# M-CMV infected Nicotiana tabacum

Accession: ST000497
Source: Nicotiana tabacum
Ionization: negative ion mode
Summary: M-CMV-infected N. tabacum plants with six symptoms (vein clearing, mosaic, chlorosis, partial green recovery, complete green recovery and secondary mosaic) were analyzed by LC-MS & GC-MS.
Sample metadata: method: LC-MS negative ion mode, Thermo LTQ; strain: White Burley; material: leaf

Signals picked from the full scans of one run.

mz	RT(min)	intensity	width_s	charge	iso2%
541.7	6.16	1.0e3	4	-	-
377.3	6.16	9.7e2	4	-	-
728.7	6.16	9.3e2	3	-	-
496.5	6.16	8.9e2	13	-	-
700.7	6.16	8.5e2	10	-	-
254.7	6.17	3.8e3	3	-	-
389.0	6.17	2.9e3	7	-	-
638.7	6.17	2.6e3	7	-	-
956.8	6.17	2.4e3	8	-	-
607.5	6.17	1.8e3	9	-	-
944.0	6.17	1.7e3	5	-	-
862.7	6.17	1.7e3	6	1	-
688.8	6.17	1.7e3	7	-	-
801.8	6.17	1.4e3	14	-	-
856.1	6.17	1.4e3	4	-	-
907.6	6.17	1.4e3	6	-	-
535.5	6.17	1.2e3	7	-	-
920.6	6.17	1.1e3	2	-	-
973.7	6.17	1.1e3	4	-	-
933.8	6.17	9.2e2	7	-	-
224.2	6.17	8.1e2	6	-	-
740.8	6.18	2.1e3	5	-	-
721.7	6.18	1.8e3	8	1	-
903.9	6.18	1.2e3	11	-	-
713.8	6.18	1.1e3	16	-	-
918.6	6.18	9.3e2	4	-	-
678.1	6.18	5.4e2	7	-	-
714.7	6.19	3.1e3	7	-	-
776.7	6.19	3.0e3	10	-	-
847.8	6.19	2.7e3	7	1	-
608.5	6.19	1.8e3	4	-	-
282.5	6.19	1.5e3	6	-	-
323.5	6.19	1.5e3	3	-	-
664.9	6.19	1.4e3	7	-	-
650.7	6.19	1.3e3	6	-	-
895.4	6.19	1.2e3	2	-	-
563.7	6.19	1.2e3	4	-	-
494.7	6.19	1.1e3	7	-	-
839.8	6.19	9.5e2	6	-	-
947.8	6.19	9.4e2	8	-	-
567.6	6.19	7.7e2	7	-	-
881.9	6.19	4.8e2	3	-	-
720.7	6.19	2.2e3	6	-	-
552.7	6.19	2.2e3	4	-	-
711.6	6.19	1.7e3	7	-	-
734.5	6.19	1.5e3	7	-	-
948.8	6.19	1.1e3	6	-	-
632.8	6.19	1.0e3	4	-	-
867.7	6.19	8.3e2	5	-	-
717.0	6.20	2.7e3	9	-	-
861.6	6.20	2.1e3	8	-	-
960.5	6.20	1.6e3	6	-	-
901.5	6.20	1.6e3	8	-	-
690.5	6.20	1.2e3	6	-	-
705.1	6.20	1.1e3	5	-	-
962.6	6.20	9.8e2	10	-	-
539.6	6.20	9.5e2	2	-	-
963.9	6.20	9.2e2	5	-	-
988.9	6.20	8.0e2	3	-	-
222.1	6.20	7.8e2	3	-	-
551.6	6.20	6.9e2	5	-	-
853.7	6.20	5.7e2	6	-	-
892.6	6.21	1.9e3	6	-	-
871.7	6.21	1.6e3	11	-	-
947.1	6.21	1.3e3	3	-	-
393.3	6.21	1.1e3	3	-	-
680.1	6.21	8.6e2	2	-	-
467.7	6.21	7.8e2	5	-	-
771.8	6.21	7.6e2	7	-	-
675.0	6.22	4.3e3	2	-	-
708.8	6.22	3.3e3	3	-	-
325.4	6.22	3.1e3	4	-	-
643.3	6.22	3.0e3	2	-	-
715.7	6.22	2.8e3	8	-	-
804.7	6.22	2.4e3	4	-	-
381.5	6.22	1.8e3	4	-	-
807.7	6.22	1.8e3	8	-	-
634.8	6.22	1.8e3	3	-	-
965.5	6.22	1.6e3	5	-	-
349.4	6.22	1.3e3	7	-	-
538.6	6.22	1.2e3	5	-	-
958.2	6.22	1.0e3	5	-	-
395.5	6.22	8.0e2	4	-	-
402.2	6.22	7.9e2	7	-	-
838.7	6.22	6.8e2	5	-	-
309.3	6.22	5.7e2	9	-	-
754.5	6.22	4.3e3	3	1	25
745.8	6.22	4.0e3	5	1	-
676.2	6.22	3.4e3	2	-	-
673.7	6.22	2.9e3	15	-	-
390.3	6.22	2.8e3	2	-	-
317.5	6.22	2.7e3	12	-	-
916.5	6.22	2.5e3	6	-	-
153.1	6.22	1.9e3	3	-	-
945.6	6.22	1.9e3	15	-	-
943.6	6.22	1.9e3	4	-	-
961.5	6.22	1.6e3	5	-	-
553.6	6.22	1.6e3	7	-	-
391.2	6.22	1.5e3	3	-	-
959.5	6.22	1.5e3	7	-	-
699.6	6.22	1.5e3	3	-	-
215.2	6.22	1.2e3	3	-	-
972.5	6.22	1.0e3	5	-	-
412.5	6.22	1.0e3	4	-	-
352.8	6.22	9.1e2	4	-	-
865.9	6.22	8.9e2	4	1	-
706.8	6.22	8.0e2	4	-	-
930.7	6.22	7.3e2	3	-	-
363.0	6.22	5.5e2	3	-	-
885.8	6.23	4.4e3	2	-	-
752.7	6.23	2.4e3	3	-	-
814.8	6.23	1.7e3	3	-	-
857.7	6.23	1.5e3	4	-	-
782.6	6.23	1.3e3	16	-	-
849.9	6.23	1.3e3	6	1	-
823.8	6.23	1.1e3	12	-	-
680.9	6.23	1.1e3	2	-	-
703.8	6.23	8.5e2	5	-	-
993.9	6.23	7.6e2	4	-	-
210.2	6.23	7.5e2	3	-	-
652.7	6.24	4.4e3	8	1	-
627.8	6.24	2.1e3	3	-	-
750.9	6.24	2.1e3	7	-	-
355.4	6.24	2.0e3	3	-	-
400.5	6.24	1.7e3	5	-	-
515.4	6.24	7.9e2	3	-	-
855.5	6.25	1.6e3	5	-	-
493.5	6.25	6.8e2	2	-	-
917.6	6.25	6.2e2	3	-	-
822.6	6.25	6.1e2	6	-	-
172.2	6.26	1.9e3	9	-	-
963.4	6.26	1.2e3	4	-	-
892.2	6.26	1.1e3	2	-	-
394.0	6.26	5.8e2	3	-	-
930.2	6.26	4.8e2	5	-	-
824.7	6.26	6.6e2	5	-	-
390.9	6.26	5.9e2	4	-	-
298.2	6.26	5.4e2	9	-	-
388.8	6.26	5.2e2	9	-	-
413.0	6.26	5.1e2	3	-	-
228.9	6.27	3.6e3	9	-	-
160.2	6.27	1.1e3	5	-	-
203.0	6.27	6.8e2	10	-	-
402.0	6.28	5.5e2	7	-	-
242.9	6.29	2.6e3	10	-	-
264.8	6.29	1.9e3	11	-	-
286.8	6.29	1.1e3	6	-	-
278.4	6.29	7.7e2	5	-	-
195.0	6.29	7.3e2	16	-	-
356.9	6.30	2.4e3	8	1	-
370.7	6.30	1.8e3	6	-	-
334.8	6.30	1.3e3	7	-	-
384.8	6.30	7.3e2	6	-	-
590.7	6.30	6.2e2	4	-	-
301.1	6.30	4.9e2	11	-	-
484.8	6.30	1.1e3	5	-	-
221.1	6.30	9.0e2	15	-	-
378.9	6.30	7.5e2	3	-	-
433.0	6.30	6.9e2	8	-	-
612.8	6.30	6.5e2	3	-	-
440.7	6.31	1.3e3	6	1	-
272.8	6.31	1.2e3	6	-	-
257.0	6.31	9.6e2	3	-	-
392.3	6.31	8.1e2	3	-	-
209.1	6.31	7.6e2	17	-	-
228.2	6.32	1.3e3	10	-	-
348.7	6.32	1.2e3	3	-	-
440.3	6.32	1.2e3	5	-	-
500.8	6.32	7.9e2	2	-	-
364.7	6.32	7.1e2	3	-	-
244.0	6.32	5.8e2	14	-	-
385.9	6.32	5.5e2	4	-	-
436.9	6.32	4.9e2	7	-	-
191.1	6.33	1.1e3	23	-	-
386.8	6.33	6.9e2	12	-	-
378.6	6.33	6.8e2	7	-	-
364.9	6.33	6.3e2	7	-	-
110.1	6.33	5.9e2	23	-	-
326.5	6.33	5.8e2	5	-	-
456.4	6.33	5.5e2	3	-	-
418.0	6.33	5.3e2	4	-	-
424.9	6.33	4.8e2	6	-	-
250.9	6.34	2.0e3	9	-	-
314.9	6.34	9.0e2	24	-	-
212.1	6.34	6.7e2	23	-	-
350.8	6.35	6.1e2	13	-	-
286.3	6.35	5.9e2	12	-	-
356.1	6.35	7.0e2	5	-	-
206.2	6.35	6.6e2	11	-	-
308.8	6.35	6.2e2	3	-	-
259.1	6.35	5.8e2	7	-	-
366.1	6.35	5.8e2	4	-	-
394.9	6.35	5.6e2	11	-	-
272.2	6.35	5.5e2	2	-	-
312.9	6.36	7.2e2	10	-	-
320.8	6.36	5.5e2	9	-	-
236.2	6.36	5.4e2	3	-	-
176.1	6.36	5.1e2	22	-	-
125.0	6.37	1.5e3	47	-	-
334.1	6.37	6.4e2	5	-	-
